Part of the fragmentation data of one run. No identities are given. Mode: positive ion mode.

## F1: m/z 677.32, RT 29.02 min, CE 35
++++ (above 60% of base peak): 453.17 467.29 659.14. +++ (25-60%): 435.22 485.30 609.34 627.11 645.23. ++ (5-25%): 269.21 271.20 281.28 291.16 399.48 417.22 425.47 439.49 454.26 470.92 613.37 622.94 641.36 646.06.

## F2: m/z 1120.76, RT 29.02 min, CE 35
++++ (above 60% of base peak): 1044.54 1102.43. +++ (25-60%): 665.48 666.40. ++ (5-25%): 570.54 892.00 893.37 1084.80 1085.90 1101.24 1103.54. + (below 5%): 339.17 486.46 515.30 648.29 667.27 1078.87 1093.64.

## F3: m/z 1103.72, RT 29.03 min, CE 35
++++ (above 60% of base peak): 665.33. +++ (25-60%): 666.36 1043.47. ++ (5-25%): 339.29 485.35 486.27 505.48 607.29 608.42 647.40 648.35 667.40 745.22 834.46 859.47 892.46 893.50 1044.46 1045.54 1083.62 1084.57. + (below 5%): 891.72.

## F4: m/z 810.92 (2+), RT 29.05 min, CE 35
++++ (above 60% of base peak): 736.62. +++ (25-60%): 680.06. ++ (5-25%): 665.81 666.54 681.05 722.64 723.55 727.88 737.41 788.08 793.25 1065.55 1066.61 1164.55 1165.65 1166.56 1221.64. + (below 5%): 671.49 738.28 794.10 994.55 1222.68.

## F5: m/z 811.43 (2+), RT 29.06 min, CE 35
++++ (above 60% of base peak): 736.67. +++ (25-60%): 679.87 680.56. ++ (5-25%): 666.15 667.05 681.55 722.72 727.77 737.55 787.85 788.63 793.63 1065.44 1164.57 1165.56 1221.68 1222.60. + (below 5%): 723.59 994.53 995.56 1066.57 1166.60.

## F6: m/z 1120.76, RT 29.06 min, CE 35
++++ (above 60% of base peak): 1102.51. +++ (25-60%): 665.45 666.42 1044.54. ++ (5-25%): 570.73 667.38 892.40 893.38 1043.92 1084.64 1085.68 1093.28 1101.41 1103.80. + (below 5%): 647.43 834.75 860.28 1074.65.

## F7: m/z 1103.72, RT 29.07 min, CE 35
++++ (above 60% of base peak): 665.36. +++ (25-60%): 647.40 666.36 1043.53 1083.72. ++ (5-25%): 339.29 391.36 485.39 486.37 504.26 607.34 608.44 648.46 667.41 834.22 892.37 893.51 1044.52 1045.51 1084.71 1085.71. + (below 5%): 632.35.

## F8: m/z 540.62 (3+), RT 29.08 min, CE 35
++++ (above 60% of base peak): 736.63. ++ (5-25%): 491.42 509.90 525.79 680.58 737.55. + (below 5%): 497.77 679.85.

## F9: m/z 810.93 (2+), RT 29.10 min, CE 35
++++ (above 60% of base peak): 736.64. +++ (25-60%): 680.12. ++ (5-25%): 665.82 666.57 681.04 722.62 727.77 737.63 788.18 793.62 1065.61 1066.60 1164.54 1165.61 1221.64 1222.58. + (below 5%): 789.22 994.58 1166.62.

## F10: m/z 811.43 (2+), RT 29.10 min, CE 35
++++ (above 60% of base peak): 736.65. +++ (25-60%): 680.11. ++ (5-25%): 665.87 666.69 681.09 722.48 727.82 737.63 788.15 793.93 1065.50 1164.72 1165.64 1221.62. + (below 5%): 723.16 789.13 793.22 794.64 994.43 1066.48 1222.59.

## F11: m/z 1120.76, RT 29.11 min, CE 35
++++ (above 60% of base peak): 1102.50. +++ (25-60%): 665.36 666.36 1044.49 1084.61. ++ (5-25%): 486.33 541.91 607.32 667.16 892.46 893.49 1045.49 1101.38. + (below 5%): 522.57 647.85 1010.81 1013.73.

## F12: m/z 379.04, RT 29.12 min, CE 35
++++ (above 60% of base peak): 310.03. +++ (25-60%): 312.01. ++ (5-25%): 311.13.

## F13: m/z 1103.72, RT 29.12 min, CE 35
++++ (above 60% of base peak): 665.32. +++ (25-60%): 666.36 1043.44. ++ (5-25%): 485.38 486.28 504.41 607.31 632.32 647.32 667.43 834.26 892.40 893.27 988.51 1044.46 1045.49 1083.59 1084.72 1085.69. + (below 5%): 339.18 608.33 648.34.

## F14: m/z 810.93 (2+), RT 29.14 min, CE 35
++++ (above 60% of base peak): 736.63. +++ (25-60%): 679.88 680.50 737.47. ++ (5-25%): 665.88 666.93 722.41 723.15 727.75 788.05 793.22 994.45 1065.46 1164.59 1165.59 1166.61 1221.59 1222.61. + (below 5%): 671.20 789.06 793.95 1066.51.

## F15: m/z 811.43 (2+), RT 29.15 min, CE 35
++++ (above 60% of base peak): 736.63. +++ (25-60%): 680.04. ++ (5-25%): 666.11 681.11 722.57 737.55 788.07 1065.54 1164.59 1165.58 1221.68 1222.62. + (below 5%): 308.34 667.01 727.78 789.03 792.80 793.56 994.46 1066.56 1067.62 1166.67.

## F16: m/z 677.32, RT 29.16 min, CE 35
++++ (above 60% of base peak): 435.25 453.29 467.35 485.20 627.10 645.15 659.26. +++ (25-60%): 281.15 395.20 417.38 439.36 609.22. ++ (5-25%): 299.14 377.33 407.39 413.19 425.25 436.57 449.02 468.35 484.47 645.93.

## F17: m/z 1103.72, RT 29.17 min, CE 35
++++ (above 60% of base peak): 665.36. +++ (25-60%): 666.37 1043.50. ++ (5-25%): 339.42 485.30 486.35 504.20 607.39 647.39 648.44 667.38 745.41 892.44 893.41 1044.52 1045.59 1083.64 1084.57. + (below 5%): 514.33 608.35 833.71 859.53.

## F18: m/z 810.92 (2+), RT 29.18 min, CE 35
++++ (above 60% of base peak): 736.65. +++ (25-60%): 679.92 680.61. ++ (5-25%): 665.85 666.63 722.70 728.15 737.60 788.16 793.27 1065.48 1164.57 1165.55 1221.64 1222.60. + (below 5%): 308.27 723.63 789.10 794.13 994.55 1066.56 1166.56.

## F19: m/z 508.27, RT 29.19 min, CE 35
++++ (above 60% of base peak): 367.25. +++ (25-60%): 349.29 392.29. ++ (5-25%): 222.25 267.25 293.29 331.27 368.26 374.30 429.27 472.40 474.23 490.39 491.36. + (below 5%): 197.25 227.41 251.15 269.18 274.38 336.37 419.96 464.90.

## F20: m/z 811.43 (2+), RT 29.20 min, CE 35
++++ (above 60% of base peak): 680.12 736.62. ++ (5-25%): 665.86 666.63 680.93 681.57 722.71 737.58 788.17 793.16 1065.54 1164.64 1165.62 1221.64 1222.64. + (below 5%): 723.55 727.61 789.11 794.10 994.54 1066.53 1166.72.

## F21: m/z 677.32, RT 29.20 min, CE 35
++++ (above 60% of base peak): 435.28 453.21 467.31 485.19 627.12 645.34. +++ (25-60%): 281.19 417.31 659.03. ++ (5-25%): 269.15 283.25 305.18 371.51 395.10 407.32 411.39 439.52 449.52 609.24 613.43 628.35 641.22.

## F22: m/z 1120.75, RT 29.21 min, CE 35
++++ (above 60% of base peak): 1102.48. +++ (25-60%): 665.31 666.34 1044.55 1084.65. ++ (5-25%): 633.38 667.20 810.06 892.25 893.40 1085.78 1087.22 1093.83 1101.54. + (below 5%): 486.51 534.33 647.21 648.45 755.58 1045.57 1061.95 1103.40.

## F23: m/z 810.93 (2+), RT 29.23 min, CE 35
++++ (above 60% of base peak): 736.63. +++ (25-60%): 679.81 680.52. ++ (5-25%): 666.15 722.40 723.08 727.77 737.57 788.08 793.21 794.13 1065.59 1164.60 1165.61 1221.61 1222.63. + (below 5%): 308.20 667.18 681.35 994.52 1066.55 1166.61.

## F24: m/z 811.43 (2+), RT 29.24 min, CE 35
++++ (above 60% of base peak): 680.09 736.39 737.10. +++ (25-60%): 666.10 681.09 722.65 1164.59. ++ (5-25%): 666.95 723.62 727.73 738.16 787.95 788.79 792.99 793.65 994.48 1065.56 1066.61 1165.62 1166.62 1221.55 1222.64.

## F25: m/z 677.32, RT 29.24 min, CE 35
++++ (above 60% of base peak): 435.35 453.22. +++ (25-60%): 281.17 467.18 485.14 627.23 641.22 645.26 658.86. ++ (5-25%): 269.20 299.27 329.27 377.24 383.61 395.07 399.40 407.37 411.33 417.31 434.74 449.35 609.25.

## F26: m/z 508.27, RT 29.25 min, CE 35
++++ (above 60% of base peak): 367.36 392.30. +++ (25-60%): 335.87 349.33 368.40 489.52. ++ (5-25%): 222.18 237.42 239.38 269.10 281.24 283.24 315.36 318.24 417.98 427.93 466.81 472.42 474.16 485.57 490.35 491.18.

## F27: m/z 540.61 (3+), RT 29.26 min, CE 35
++++ (above 60% of base peak): 736.67. ++ (5-25%): 491.18 491.82 498.05 509.75 680.11 737.58. + (below 5%): 525.77.

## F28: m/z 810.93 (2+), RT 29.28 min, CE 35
++++ (above 60% of base peak): 736.65. +++ (25-60%): 680.11. ++ (5-25%): 666.09 681.05 722.75 737.59 788.16 793.16 1065.52 1164.63 1165.63 1221.54. + (below 5%): 667.10 727.43 728.14 789.33 794.03 994.53 1066.48 1166.62 1222.74.

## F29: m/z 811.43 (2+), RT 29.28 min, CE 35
++++ (above 60% of base peak): 736.66. +++ (25-60%): 680.07. ++ (5-25%): 665.85 666.60 681.06 722.65 727.74 737.67 788.15 793.28 1065.48 1164.60 1165.59 1221.67 1222.67. + (below 5%): 308.20 723.65 789.18 1066.55 1166.57.

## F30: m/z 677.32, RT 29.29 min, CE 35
++++ (above 60% of base peak): 435.31 467.13 485.32 645.35. +++ (25-60%): 281.39 417.42 453.37 609.36 627.20 659.22. ++ (5-25%): 269.22 280.77 299.36 395.29 407.24 408.32 436.39 439.49 455.25 614.26 641.34 644.60.

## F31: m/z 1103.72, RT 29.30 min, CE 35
++++ (above 60% of base peak): 665.29. +++ (25-60%): 666.38 1043.40. ++ (5-25%): 339.30 485.35 486.31 607.35 632.31 647.33 648.33 667.34 834.22 891.64 892.46 893.41 1044.47 1045.52 1083.61 1084.61. + (below 5%): 391.31 745.35 746.40.

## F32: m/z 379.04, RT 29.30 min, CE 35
++++ (above 60% of base peak): 309.97. +++ (25-60%): 312.03. ++ (5-25%): 311.01.

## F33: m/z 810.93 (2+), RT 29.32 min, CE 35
++++ (above 60% of base peak): 680.11 736.61. ++ (5-25%): 666.03 667.08 681.00 722.68 727.73 737.55 788.17 793.30 1065.44 1164.54 1165.54 1166.66 1221.68. + (below 5%): 308.14 723.68 794.07 994.51 1066.56 1222.66.

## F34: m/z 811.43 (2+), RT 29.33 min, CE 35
++++ (above 60% of base peak): 736.69. +++ (25-60%): 679.94 680.55. ++ (5-25%): 665.87 666.64 681.64 722.71 737.56 788.15 793.73 1065.49 1066.50 1164.66 1165.61 1221.65 1222.62. + (below 5%): 723.64 727.64 788.92 792.86 994.57 1166.55.

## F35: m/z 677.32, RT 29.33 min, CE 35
++++ (above 60% of base peak): 435.35 453.27 467.41 485.30 645.31. +++ (25-60%): 281.32 417.30 627.29 659.21. ++ (5-25%): 331.25 395.23 407.30 447.51 449.34 466.80 521.84 553.33 591.41 609.43 613.20 628.62 641.25.

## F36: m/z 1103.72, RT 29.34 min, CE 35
++++ (above 60% of base peak): 665.36. +++ (25-60%): 647.42 666.36 1043.47. ++ (5-25%): 485.34 486.38 536.18 607.39 648.44 667.36 833.93 834.57 892.35 893.33 1044.49 1045.58 1083.66 1084.72. + (below 5%): 339.17 487.39 632.37 745.37.

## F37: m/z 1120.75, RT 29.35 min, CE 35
++++ (above 60% of base peak): 1102.53. +++ (25-60%): 665.38 666.44 1044.34 1084.64. ++ (5-25%): 485.55 570.47 608.32 647.60 667.48 810.50 893.40 1045.38 1085.91 1093.95 1101.45 1103.48. + (below 5%): 599.74 863.72 892.64 983.57 1078.76.

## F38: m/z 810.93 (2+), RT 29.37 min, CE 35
++++ (above 60% of base peak): 680.16 736.43 737.12. +++ (25-60%): 666.10. ++ (5-25%): 666.94 681.07 722.61 727.74 728.55 738.05 787.85 788.65 793.23 994.56 1065.56 1066.69 1164.53 1165.57 1221.60 1222.63. + (below 5%): 456.32 1166.69.

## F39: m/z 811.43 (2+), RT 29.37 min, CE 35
++++ (above 60% of base peak): 680.09 736.38 737.11. +++ (25-60%): 722.69 788.24 1164.58. ++ (5-25%): 665.89 666.64 680.95 681.60 723.69 728.01 738.12 789.22 793.25 994.44 1065.51 1066.58 1165.57 1166.58 1221.60 1222.53.

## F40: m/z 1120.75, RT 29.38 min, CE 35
++++ (above 60% of base peak): 665.36 1044.33 1101.90 1102.61. +++ (25-60%): 666.41 1084.80. ++ (5-25%): 599.33 647.53 667.46 835.20 860.70 879.55 893.26 989.99 1045.40 1085.65. + (below 5%): 485.71 877.68 964.57 971.47 988.79 1087.70.

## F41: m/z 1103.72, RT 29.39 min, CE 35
++++ (above 60% of base peak): 665.36. +++ (25-60%): 666.36 1043.45. ++ (5-25%): 339.34 485.29 486.27 607.40 647.38 648.48 667.47 834.50 891.66 892.43 893.41 1044.58 1083.61 1084.71 1085.59. + (below 5%): 504.28 745.40 833.52 1045.53.

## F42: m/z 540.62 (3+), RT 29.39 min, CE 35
++++ (above 60% of base peak): 736.38 737.12. +++ (25-60%): 491.53. ++ (5-25%): 497.87 509.75 525.58 680.12. + (below 5%): 453.69 482.00 626.42 728.28 808.50.

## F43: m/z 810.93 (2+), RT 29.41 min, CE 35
++++ (above 60% of base peak): 736.37 737.16. +++ (25-60%): 679.84 680.56 788.10 1164.60. ++ (5-25%): 308.27 665.86 666.47 667.08 681.45 722.71 727.62 793.31 994.54 1065.55 1066.55 1165.58 1166.64 1221.66 1222.62. + (below 5%): 723.55.

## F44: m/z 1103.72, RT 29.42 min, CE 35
++++ (above 60% of base peak): 665.34. +++ (25-60%): 666.38 1043.48. ++ (5-25%): 485.35 486.35 607.37 608.37 647.41 648.38 667.36 834.29 891.62 892.40 1044.52 1083.62 1084.72. + (below 5%): 339.25 632.30 745.33 893.44 1045.63 1085.64.

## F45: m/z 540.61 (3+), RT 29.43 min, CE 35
++++ (above 60% of base peak): 736.65. ++ (5-25%): 491.42 509.67 680.04 737.70. + (below 5%): 497.86 525.74.

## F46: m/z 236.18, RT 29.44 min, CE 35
++++ (above 60% of base peak): 86.06. + (below 5%): 87.03.

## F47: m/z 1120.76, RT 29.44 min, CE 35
++++ (above 60% of base peak): 666.27 1102.58. +++ (25-60%): 1044.47 1101.86. ++ (5-25%): 485.26 571.04 633.47 647.70 665.45 667.33 835.62 893.37 1043.74 1045.52 1076.26 1084.56 1085.70 1103.43. + (below 5%): 487.02 597.36 965.66 1088.12.

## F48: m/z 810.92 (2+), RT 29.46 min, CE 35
++++ (above 60% of base peak): 736.65. +++ (25-60%): 680.11. ++ (5-25%): 666.09 681.10 722.68 727.67 737.61 788.20 789.19 793.79 1065.61 1066.63 1164.59 1165.57 1221.58 1222.55. + (below 5%): 456.39 723.65 793.02 994.55 1166.64.

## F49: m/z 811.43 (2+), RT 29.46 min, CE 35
++++ (above 60% of base peak): 736.40 737.14. +++ (25-60%): 666.09 679.89 680.57 1164.54. ++ (5-25%): 666.97 681.64 722.63 727.67 738.10 787.93 788.62 793.28 794.25 994.51 1065.57 1066.57 1165.65 1166.70 1221.56 1222.58.

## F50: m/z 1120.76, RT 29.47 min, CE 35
++++ (above 60% of base peak): 1102.57. +++ (25-60%): 665.30 666.32 1044.43 1084.74. ++ (5-25%): 570.57 647.30 648.39 892.75 893.39 1045.16 1087.70 1088.60 1101.39 1103.75. + (below 5%): 667.27 781.07 860.82 1085.88.

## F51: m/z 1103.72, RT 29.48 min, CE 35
++++ (above 60% of base peak): 665.33. +++ (25-60%): 666.34 1043.49 1083.66. ++ (5-25%): 339.18 485.38 486.46 607.37 632.38 647.37 648.41 667.26 891.45 892.43 893.54 988.65 1044.53 1045.53 1084.65. + (below 5%): 487.38 504.42 1085.91.

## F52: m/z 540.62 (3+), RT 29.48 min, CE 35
++++ (above 60% of base peak): 736.64. ++ (5-25%): 491.48 509.78 680.11 737.56. + (below 5%): 475.01 497.91 525.59 582.84.

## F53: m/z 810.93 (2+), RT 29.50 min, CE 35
++++ (above 60% of base peak): 736.65. +++ (25-60%): 680.10. ++ (5-25%): 665.94 666.72 681.08 722.45 723.12 728.22 737.54 788.10 793.61 1065.53 1164.61 1165.63 1221.57 1222.62. + (below 5%): 727.27 788.94 792.82 994.50 1066.57 1166.60.

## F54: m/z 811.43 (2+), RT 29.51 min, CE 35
++++ (above 60% of base peak): 736.64. +++ (25-60%): 680.13. ++ (5-25%): 666.15 681.13 722.71 727.71 737.61 788.20 1065.58 1066.63 1164.68 1165.61 1221.59. + (below 5%): 308.19 723.50 789.23 792.90 793.76 994.51 1166.59 1222.61.

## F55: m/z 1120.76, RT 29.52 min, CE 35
++++ (above 60% of base peak): 1102.52. +++ (25-60%): 665.47 666.47 1044.49. ++ (5-25%): 486.19 537.34 648.36 860.59 875.32 892.51 893.36 1043.52 1045.67 1084.30 1084.94 1101.77 1103.50. + (below 5%): 667.55 811.91 834.64 1085.55 1093.76.

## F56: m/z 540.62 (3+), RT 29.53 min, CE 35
++++ (above 60% of base peak): 736.39 736.99. +++ (25-60%): 737.64. ++ (5-25%): 491.33 498.04 509.63 510.51 525.77 626.49 679.83 680.63. + (below 5%): 404.83 456.26 481.99 492.19 582.94 808.38.

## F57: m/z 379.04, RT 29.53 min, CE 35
++++ (above 60% of base peak): 310.03. +++ (25-60%): 312.11. ++ (5-25%): 311.13.

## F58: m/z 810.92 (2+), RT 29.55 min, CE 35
++++ (above 60% of base peak): 680.12 736.64. ++ (5-25%): 665.86 666.64 681.03 722.35 723.10 737.66 788.10 793.20 1065.44 1164.63 1165.64 1221.63. + (below 5%): 727.66 788.98 794.06 994.45 1066.64 1166.56 1222.62 1223.69.

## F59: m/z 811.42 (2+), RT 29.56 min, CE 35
++++ (above 60% of base peak): 736.62. +++ (25-60%): 679.80 680.60. ++ (5-25%): 666.17 681.60 722.38 722.99 727.79 737.57 788.14 793.19 1065.51 1066.57 1164.55 1165.58 1221.65 1222.70. + (below 5%): 308.27 667.05 788.96 794.06 1166.53.

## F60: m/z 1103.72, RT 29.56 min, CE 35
++++ (above 60% of base peak): 665.35. +++ (25-60%): 647.42 666.49 1043.47 1044.44. ++ (5-25%): 339.39 485.35 486.38 607.34 648.50 667.51 745.28 834.43 860.45 892.42 893.36 988.63 1045.66 1083.65 1084.60. + (below 5%): 487.48 891.61.

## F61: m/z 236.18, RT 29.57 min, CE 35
++++ (above 60% of base peak): 86.04. ++ (5-25%): 87.10.

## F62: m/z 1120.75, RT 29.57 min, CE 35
++++ (above 60% of base peak): 1102.47. +++ (25-60%): 665.41 666.24 893.51 1044.61 1084.64. ++ (5-25%): 485.35 647.98 667.34 860.33 892.47 1085.78 1101.84 1103.59. + (below 5%): 834.50 861.58 894.83 990.13 1087.39 1101.14.

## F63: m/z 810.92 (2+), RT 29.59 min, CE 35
++++ (above 60% of base peak): 680.16 736.65. ++ (5-25%): 665.86 666.61 681.24 722.41 723.24 727.67 737.59 788.18 793.14 794.09 994.54 1065.49 1066.55 1164.57 1165.57 1221.69. + (below 5%): 780.10 1166.63 1222.61.

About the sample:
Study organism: Solanum melongena
Mass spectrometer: LTQ-FT (Thermo Fisher Scientific)
This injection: organism: Solanum melongena; cultivar: Senryounigou; tissue: flesh of fruit
Project: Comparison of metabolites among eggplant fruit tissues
